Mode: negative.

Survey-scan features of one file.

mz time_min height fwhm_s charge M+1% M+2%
446.665 0.14 2.7e1 8 - - -
368.716 0.14 2.6e1 9 - - -
365.726 0.14 2.2e1 7 - - -
246.838 0.14 2.0e1 5 - - -
146.929 0.14 1.3e1 12 - - -
542.712 0.14 1.2e1 4 - - -
764.529 0.15 1.3e1 8 - - -
677.543 0.17 2.3e1 7 - - -
516.614 0.17 1.8e1 6 - - -
596.629 0.17 1.6e1 8 - - -
235.812 0.17 9.1e0 6 - - -
396.820 0.19 2.0e1 7 - - -
441.668 0.19 1.8e1 7 - - -
755.498 0.19 1.3e1 7 - - -
248.851 0.19 1.1e1 6 - - -
506.594 0.20 2.2e1 10 - - -
504.594 0.20 2.0e1 7 - - -
188.878 0.20 1.9e1 6 - - -
256.818 0.20 1.8e1 7 - - -
672.563 0.22 1.6e1 13 - - -
187.881 0.22 1.6e1 9 - - -
492.706 0.24 3.0e1 9 - - -
240.856 0.24 2.7e1 9 - - -
220.816 0.24 2.2e1 4 - - -
529.689 0.24 2.1e1 7 - - -
372.712 0.24 1.6e1 9 - - -
315.771 0.24 7.1e0 9 - - -
504.656 0.26 1.4e1 5 - - -
340.839 0.27 1.7e1 10 - - -
528.687 0.27 1.7e1 9 - - -
217.821 0.27 1.5e1 13 - - -
379.692 0.27 1.3e1 11 - - -
270.791 0.31 1.8e1 14 - - -
188.883 0.31 1.6e1 10 - - -
237.865 0.31 1.0e1 10 - - -
587.584 0.32 2.1e1 6 - - -
482.677 0.32 1.9e1 14 - - -
142.889 0.32 1.7e1 13 - - -
234.866 0.32 1.5e1 9 - - -
436.655 0.32 1.4e1 9 - - -
